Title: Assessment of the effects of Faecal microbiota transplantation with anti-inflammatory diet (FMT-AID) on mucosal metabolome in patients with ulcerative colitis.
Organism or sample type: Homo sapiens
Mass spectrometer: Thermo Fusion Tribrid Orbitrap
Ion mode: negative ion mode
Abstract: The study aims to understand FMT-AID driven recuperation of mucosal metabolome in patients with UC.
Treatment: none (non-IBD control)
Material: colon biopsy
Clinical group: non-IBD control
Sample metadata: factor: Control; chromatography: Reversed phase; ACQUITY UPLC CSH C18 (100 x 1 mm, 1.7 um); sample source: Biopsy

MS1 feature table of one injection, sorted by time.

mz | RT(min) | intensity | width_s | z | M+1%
389.211 | 9.43 | 5.3e4 | 9 | - | -
335.223 | 9.43 | 5.1e4 | 9 | - | -
136.863 | 9.43 | 4.0e4 | 11 | - | -
327.218 | 9.43 | 3.9e4 | 23 | - | -
462.287 | 9.43 | 3.1e4 | 7 | - | -
238.072 | 9.43 | 2.8e4 | 14 | - | -
269.838 | 9.43 | 1.8e4 | 9 | - | -
267.114 | 9.46 | 7.6e4 | 7 | - | -
267.160 | 9.46 | 6.8e4 | 11 | - | -
394.297 | 9.46 | 5.4e4 | 7 | - | -
239.060 | 9.46 | 3.9e4 | 16 | - | -
195.103 | 9.46 | 3.7e4 | 7 | - | -
355.249 | 9.46 | 3.2e4 | 11 | - | -
353.198 | 9.46 | 3.2e4 | 16 | - | -
329.198 | 9.46 | 3.0e4 | 23 | - | -
145.931 | 9.46 | 1.8e4 | 16 | - | -
235.926 | 9.46 | 1.7e4 | 12 | - | -
227.048 | 9.49 | 2.6e5 | 7 | - | -
193.992 | 9.49 | 2.4e5 | 69 | 1 | 7
464.277 | 9.49 | 1.4e5 | 7 | - | -
772.339 | 9.49 | 8.5e4 | 19 | - | -
241.145 | 9.49 | 7.3e4 | 11 | - | -
488.238 | 9.49 | 7.1e4 | 9 | - | -
105.063 | 9.49 | 6.8e4 | 7 | - | -
509.300 | 9.49 | 6.7e4 | 9 | - | -
223.134 | 9.49 | 6.1e4 | 9 | - | -
316.948 | 9.49 | 4.6e4 | 14 | - | -
459.262 | 9.49 | 4.1e4 | 9 | - | -
357.062 | 9.49 | 3.7e4 | 14 | - | -
155.866 | 9.49 | 3.5e4 | 12 | - | -
307.155 | 9.49 | 2.9e4 | 12 | - | -
504.308 | 9.49 | 2.8e4 | 7 | - | -
347.035 | 9.49 | 2.6e4 | 28 | - | -
243.033 | 9.49 | 1.9e4 | 16 | - | -
100.935 | 9.49 | 1.8e4 | 12 | - | -
420.235 | 9.52 | 2.5e5 | 11 | - | -
785.476 | 9.52 | 1.6e5 | 7 | - | -
492.182 | 9.52 | 1.6e5 | 7 | - | -
191.108 | 9.52 | 1.1e5 | 9 | - | -
504.203 | 9.52 | 7.7e4 | 9 | - | -
269.140 | 9.52 | 7.0e4 | 14 | - | -
185.118 | 9.52 | 5.3e4 | 9 | - | -
102.957 | 9.52 | 4.7e4 | 21 | - | -
153.869 | 9.52 | 4.6e4 | 16 | - | -
538.294 | 9.52 | 4.6e4 | 7 | - | -
385.665 | 9.52 | 3.3e4 | 14 | - | -
825.553 | 9.52 | 2.8e4 | 7 | - | -
273.171 | 9.52 | 2.3e4 | 35 | - | -
260.917 | 9.52 | 2.3e4 | 16 | - | -
341.161 | 9.52 | 1.9e4 | 7 | - | -
195.913 | 9.52 | 1.9e4 | 7 | - | -
315.182 | 9.55 | 7.8e4 | 7 | - | -
215.165 | 9.55 | 7.7e4 | 9 | - | -
211.134 | 9.55 | 4.8e4 | 14 | - | -
331.192 | 9.55 | 4.4e4 | 12 | - | -
163.076 | 9.55 | 3.0e4 | 14 | - | -
116.930 | 9.55 | 2.5e4 | 14 | - | -
130.947 | 9.55 | 2.5e4 | 9 | - | -
538.352 | 9.55 | 2.4e4 | 16 | - | -
622.410 | 9.55 | 1.9e4 | 18 | - | -
255.080 | 9.58 | 2.2e5 | 5 | - | -
527.272 | 9.58 | 7.5e4 | 9 | - | -
397.260 | 9.58 | 6.1e4 | 16 | - | -
254.177 | 9.58 | 5.1e4 | 7 | - | -
311.151 | 9.58 | 2.5e4 | 9 | - | -
552.369 | 9.58 | 1.8e4 | 12 | - | -
210.077 | 9.61 | 2.2e5 | 5 | - | -
356.172 | 9.61 | 2.1e5 | 7 | - | -
393.102 | 9.61 | 1.6e5 | 7 | - | -
195.139 | 9.61 | 1.5e5 | 7 | - | -
377.159 | 9.61 | 1.0e5 | 7 | - | -
376.099 | 9.61 | 8.7e4 | 7 | - | -
448.308 | 9.61 | 7.8e4 | 7 | - | -
377.234 | 9.61 | 6.7e4 | 9 | - | -
209.155 | 9.61 | 4.3e4 | 12 | - | -
235.134 | 9.61 | 3.6e4 | 14 | - | -
299.187 | 9.61 | 2.8e4 | 32 | - | -
337.166 | 9.61 | 2.7e4 | 16 | - | -
287.187 | 9.61 | 2.2e4 | 30 | - | -
338.234 | 9.61 | 2.2e4 | 11 | - | -
802.563 | 9.61 | 1.7e4 | 9 | - | -
315.197 | 9.64 | 1.9e5 | 7 | - | -
280.083 | 9.64 | 1.7e5 | 5 | - | -
464.316 | 9.64 | 1.4e5 | 23 | 1 | 24
506.326 | 9.64 | 1.3e5 | 14 | 1 | 25
401.195 | 9.64 | 1.1e5 | 5 | - | -
704.339 | 9.64 | 6.0e4 | 12 | 1 | 33
325.202 | 9.64 | 5.9e4 | 9 | - | -
233.119 | 9.64 | 5.6e4 | 7 | - | -
369.185 | 9.64 | 4.5e4 | 7 | - | -
433.133 | 9.64 | 4.4e4 | 7 | - | -
396.204 | 9.64 | 3.5e4 | 7 | - | -
217.145 | 9.64 | 2.8e4 | 12 | - | -
464.303 | 9.64 | 2.4e4 | 18 | - | -
171.947 | 9.64 | 2.1e4 | 18 | - | -
534.358 | 9.67 | 2.3e5 | 18 | 1 | 30
518.288 | 9.67 | 1.5e5 | 14 | 1 | 24
568.337 | 9.67 | 7.7e4 | 10 | - | -
640.294 | 9.67 | 6.2e4 | 14 | 1 | 41
568.385 | 9.67 | 5.9e4 | 9 | - | -
265.143 | 9.67 | 5.0e4 | 7 | - | -
550.226 | 9.67 | 3.7e4 | 14 | - | -
626.322 | 9.67 | 3.5e4 | 12 | 1 | 33
307.192 | 9.67 | 3.3e4 | 9 | - | -
279.161 | 9.67 | 2.4e4 | 39 | - | -
574.424 | 9.67 | 2.4e4 | 19 | - | -
568.331 | 9.67 | 2.2e4 | 16 | - | -
586.276 | 9.67 | 1.9e4 | 9 | - | -
568.405 | 9.67 | 1.9e4 | 10 | - | -
331.250 | 9.70 | 2.6e5 | 10 | - | -
431.222 | 9.70 | 2.0e5 | 5 | - | -
335.223 | 9.70 | 1.5e5 | 5 | - | -
449.175 | 9.70 | 1.4e5 | 5 | - | -
508.342 | 9.70 | 1.4e5 | 14 | 1 | 27
399.203 | 9.70 | 1.3e5 | 7 | - | -
585.353 | 9.70 | 1.3e5 | 14 | 1 | 28
345.229 | 9.70 | 1.2e5 | 5 | - | -
452.316 | 9.70 | 1.0e5 | 18 | 1 | 26
393.229 | 9.70 | 1.0e5 | 10 | - | -
458.241 | 9.70 | 1.0e5 | 7 | - | -
654.310 | 9.70 | 9.1e4 | 12 | 1 | 35
142.090 | 9.70 | 2.4e4 | 12 | - | -
425.303 | 9.70 | 2.3e4 | 7 | - | -
326.235 | 9.70 | 2.0e4 | 9 | - | -
255.161 | 9.72 | 2.9e5 | 7 | - | -
263.166 | 9.72 | 2.9e5 | 7 | - | -
395.221 | 9.72 | 1.9e5 | 12 | 1 | 23
224.093 | 9.72 | 1.3e5 | 7 | - | -
451.272 | 9.72 | 6.4e4 | 7 | - | -
255.122 | 9.72 | 6.2e4 | 7 | - | -
362.292 | 9.72 | 5.3e4 | 7 | - | -
702.487 | 9.72 | 5.2e4 | 9 | - | -
381.266 | 9.72 | 4.7e4 | 5 | - | -
295.156 | 9.72 | 3.9e4 | 11 | - | -
456.162 | 9.72 | 3.9e4 | 9 | - | -
259.192 | 9.72 | 3.8e4 | 9 | - | -
397.188 | 9.72 | 3.8e4 | 12 | - | -
463.209 | 9.72 | 1.9e4 | 9 | - | -
612.389 | 9.72 | 1.7e4 | 9 | - | -
229.181 | 9.75 | 5.5e4 | 9 | - | -
327.222 | 9.75 | 5.2e4 | 16 | - | -
247.171 | 9.75 | 2.2e4 | 14 | - | -
130.391 | 9.75 | 1.8e4 | 7 | - | -
283.244 | 9.78 | 2.3e5 | 16 | 1 | 20
231.160 | 9.78 | 2.0e5 | 9 | - | -
427.159 | 9.78 | 1.8e5 | 16 | 1 | 21
503.239 | 9.78 | 1.5e5 | 5 | - | -
481.297 | 9.78 | 5.9e4 | 11 | - | -
191.181 | 9.78 | 2.1e4 | 11 | - | -
215.165 | 9.81 | 1.8e5 | 9 | - | -
213.150 | 9.81 | 1.5e5 | 7 | - | -
249.150 | 9.81 | 1.3e5 | 7 | - | -
480.349 | 9.81 | 4.1e4 | 16 | - | -
480.332 | 9.84 | 2.9e5 | 14 | 1 | 10
365.219 | 9.84 | 2.8e5 | 7 | - | -
433.235 | 9.84 | 2.1e5 | 5 | - | -
480.337 | 9.84 | 1.1e5 | 11 | 1 | 26
481.334 | 9.84 | 7.2e4 | 12 | - | -
237.150 | 9.84 | 3.2e4 | 5 | - | -
449.164 | 9.84 | 3.2e4 | 14 | - | -
120.203 | 9.84 | 2.9e4 | 11 | - | -
578.289 | 9.84 | 2.3e4 | 12 | - | -
267.124 | 9.87 | 2.5e5 | 7 | - | -
348.219 | 9.87 | 1.3e5 | 7 | - | -
283.264 | 9.87 | 7.7e4 | 18 | - | -
453.235 | 9.87 | 7.0e4 | 7 | 1 | 24
363.211 | 9.87 | 5.7e4 | 18 | - | -
173.469 | 9.87 | 5.5e4 | 12 | - | -
578.241 | 9.87 | 3.3e4 | 12 | - | -
543.307 | 9.87 | 3.3e4 | 12 | - | -
120.328 | 9.87 | 2.5e4 | 12 | - | -
257.176 | 9.90 | 2.9e5 | 7 | - | -
136.892 | 9.90 | 2.2e5 | 18 | - | -
303.246 | 9.90 | 1.5e5 | 20 | - | -
303.218 | 9.90 | 1.4e5 | 11 | 1 | 23
311.186 | 9.90 | 1.3e5 | 9 | - | -
94.159 | 9.90 | 1.2e5 | 12 | - | -
313.079 | 9.90 | 1.1e5 | 7 | - | -
480.284 | 9.90 | 1.0e5 | 16 | - | -
469.365 | 9.90 | 8.7e4 | 5 | - | -
631.475 | 9.90 | 7.8e4 | 11 | 1 | 45
480.279 | 9.90 | 7.7e4 | 11 | - | -
135.895 | 9.90 | 7.7e4 | 14 | - | -
120.077 | 9.90 | 7.5e4 | 18 | - | -
315.196 | 9.90 | 7.4e4 | 9 | - | -
334.211 | 9.90 | 6.8e4 | 9 | - | -
351.182 | 9.90 | 6.3e4 | 12 | - | -
120.079 | 9.90 | 4.4e4 | 16 | - | -
269.176 | 9.90 | 4.0e4 | 18 | - | -
564.228 | 9.90 | 3.4e4 | 7 | - | -
826.598 | 9.90 | 3.1e4 | 9 | - | -
314.989 | 9.90 | 3.1e4 | 23 | - | -
94.246 | 9.90 | 3.0e4 | 11 | - | -
480.355 | 9.90 | 3.0e4 | 12 | - | -
183.139 | 9.90 | 2.9e4 | 7 | - | -
132.900 | 9.90 | 2.9e4 | 11 | - | -
483.449 | 9.90 | 2.8e4 | 12 | - | -
137.892 | 9.90 | 2.5e4 | 9 | - | -
94.332 | 9.90 | 2.4e4 | 9 | - | -
714.397 | 9.90 | 1.7e4 | 7 | - | -
